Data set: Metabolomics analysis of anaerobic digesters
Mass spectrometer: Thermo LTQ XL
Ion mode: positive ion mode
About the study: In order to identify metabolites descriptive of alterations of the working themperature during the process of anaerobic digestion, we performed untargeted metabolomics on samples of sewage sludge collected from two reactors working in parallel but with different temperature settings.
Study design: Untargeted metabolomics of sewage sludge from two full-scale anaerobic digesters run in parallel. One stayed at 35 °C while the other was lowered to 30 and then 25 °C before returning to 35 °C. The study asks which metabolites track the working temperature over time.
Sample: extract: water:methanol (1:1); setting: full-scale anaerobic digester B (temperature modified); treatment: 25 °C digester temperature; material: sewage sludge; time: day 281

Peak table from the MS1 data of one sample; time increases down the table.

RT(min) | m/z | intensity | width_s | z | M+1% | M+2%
0.78 | 382.280 | 3.5e4 | 6 | - | - | -
0.78 | 498.363 | 2.3e4 | 5 | - | - | -
0.78 | 440.322 | 1.9e4 | 6 | - | - | -
0.78 | 227.164 | 1.6e4 | 4 | - | - | -
0.79 | 468.388 | 5.6e4 | 3 | - | - | -
0.79 | 482.405 | 5.2e4 | 4 | - | - | -
0.79 | 316.285 | 4.4e4 | 4 | - | - | -
0.79 | 496.420 | 3.9e4 | 4 | - | - | -
0.79 | 146.980 | 2.3e4 | 9 | - | - | -
0.79 | 302.211 | 1.9e4 | 5 | - | - | -
0.79 | 195.138 | 1.7e4 | 3 | - | - | -
0.81 | 193.143 | 1.6e5 | 4 | - | - | -
0.81 | 500.378 | 1.5e5 | 3 | - | - | -
0.81 | 295.226 | 1.4e5 | 5 | - | - | -
0.81 | 297.242 | 1.2e5 | 4 | - | - | -
0.81 | 287.116 | 1.1e5 | 7 | 1 | 8 | -
0.81 | 311.221 | 1.1e5 | 5 | - | - | -
0.81 | 269.211 | 1.0e5 | 4 | - | - | -
0.81 | 442.337 | 9.4e4 | 3 | - | - | -
0.81 | 293.211 | 8.9e4 | 5 | - | - | -
0.81 | 237.169 | 8.1e4 | 3 | - | - | -
0.81 | 512.415 | 8.0e4 | 5 | - | - | -
0.81 | 526.430 | 7.3e4 | 4 | - | - | -
0.81 | 284.222 | 7.3e4 | 3 | - | - | -
0.81 | 313.237 | 6.7e4 | 4 | - | - | -
0.81 | 299.258 | 6.3e4 | 3 | - | - | -
0.81 | 558.420 | 6.1e4 | 3 | - | - | -
0.81 | 556.441 | 5.8e4 | 3 | - | - | -
0.81 | 144.047 | 5.1e4 | 3 | - | - | -
0.81 | 570.456 | 4.6e4 | 4 | - | - | -
0.81 | 279.232 | 3.5e4 | 3 | - | - | -
0.81 | 389.251 | 2.8e4 | 6 | - | - | -
0.81 | 309.206 | 2.7e4 | 5 | - | - | -
0.81 | 192.139 | 2.4e4 | 7 | - | - | -
0.81 | 289.200 | 2.4e4 | 4 | - | - | -
0.81 | 215.125 | 2.4e4 | 5 | - | - | -
0.81 | 614.446 | 1.9e4 | 5 | - | - | -
0.81 | 295.190 | 1.8e4 | 3 | - | - | -
0.81 | 556.405 | 1.5e4 | 5 | - | - | -
0.81 | 308.095 | 1.3e4 | 13 | - | - | -
0.81 | 265.180 | 1.2e4 | 5 | - | - | -
0.82 | 319.226 | 7.9e4 | 4 | - | - | -
0.82 | 444.316 | 5.0e4 | 3 | - | - | -
0.82 | 223.154 | 4.9e4 | 3 | - | - | -
0.82 | 324.070 | 4.0e4 | 6 | - | - | -
0.82 | 391.284 | 2.9e4 | 4 | - | - | -
0.82 | 328.197 | 2.8e4 | 3 | - | - | -
0.82 | 118.086 | 2.4e4 | 6 | - | - | -
0.82 | 244.190 | 2.2e4 | 6 | - | - | -
0.82 | 289.162 | 2.2e4 | 3 | - | - | -
0.82 | 286.118 | 1.6e4 | 7 | - | - | -
0.82 | 268.097 | 1.3e4 | 9 | - | - | -
0.82 | 66.148 | 1.1e4 | 8 | - | - | -
0.82 | 226.180 | 1.0e4 | 4 | - | - | -
0.84 | 258.242 | 9.5e4 | 4 | - | - | -
0.84 | 267.180 | 3.8e4 | 4 | - | - | -
0.84 | 301.216 | 2.5e4 | 4 | - | - | -
0.84 | 166.106 | 1.3e4 | 9 | - | - | -
0.84 | 246.206 | 1.2e4 | 14 | - | - | -
0.84 | 146.060 | 1.1e4 | 4 | - | - | -
0.85 | 60.044 | 3.5e5 | 22 | - | - | -
0.85 | 406.202 | 3.3e5 | 4 | 1 | 23 | -
0.85 | 304.299 | 1.0e5 | 4 | 1 | 21 | -
0.85 | 165.109 | 3.1e4 | 12 | - | - | -
0.85 | 101.071 | 2.4e4 | 14 | - | - | -
0.85 | 296.135 | 2.2e4 | 4 | - | - | -
0.85 | 127.050 | 1.7e4 | 5 | - | - | -
0.85 | 270.315 | 1.1e4 | 4 | - | - | -
0.85 | 328.233 | 1.1e4 | 6 | - | - | -
0.87 | 124.086 | 2.6e4 | 11 | - | - | -
0.87 | 114.091 | 2.1e4 | 30 | - | - | -
0.87 | 209.138 | 1.3e4 | 14 | - | - | -
0.88 | 123.091 | 9.4e4 | 11 | - | - | -
0.90 | 358.367 | 3.1e4 | 7 | - | - | -
0.90 | 356.352 | 2.3e4 | 5 | - | - | -
0.90 | 118.086 | 1.4e4 | 13 | - | - | -
0.93 | 328.320 | 1.8e4 | 7 | - | - | -
0.93 | 334.295 | 1.4e4 | 7 | - | - | -
0.94 | 227.175 | 2.9e4 | 6 | - | - | -
0.94 | 330.336 | 2.6e4 | 8 | - | - | -
0.96 | 74.096 | 8.1e4 | 14 | - | - | -
0.97 | 372.346 | 1.0e4 | 10 | - | - | -
1.00 | 302.305 | 3.4e4 | 8 | 1 | 20 | -
1.03 | 83.060 | 6.2e4 | 16 | - | - | -
1.08 | 194.070 | 9.2e3 | 14 | - | - | -
1.09 | 287.029 | 9.8e3 | 25 | - | - | -
1.09 | 195.125 | 8.0e3 | 5 | - | - | -
1.11 | 177.043 | 2.9e5 | 12 | - | - | -
1.11 | 711.069 | 2.2e5 | 97 | 1 | 6 | -
1.11 | 715.063 | 1.9e5 | 88 | - | - | -
1.11 | 717.060 | 1.0e5 | 85 | - | - | -
1.11 | 340.047 | 7.1e4 | 47 | - | - | -
1.11 | 181.037 | 5.3e4 | 43 | - | - | -
1.11 | 88.063 | 1.5e4 | 14 | - | - | -
1.11 | 234.040 | 1.2e4 | 21 | - | - | -
1.11 | 141.066 | 9.9e3 | 15 | - | - | -
1.11 | 344.041 | 9.4e3 | 13 | - | - | -
1.11 | 424.362 | 9.3e3 | 46 | - | - | -
1.11 | 173.078 | 8.9e3 | 13 | - | - | -
1.11 | 339.048 | 8.6e3 | 6 | - | - | -
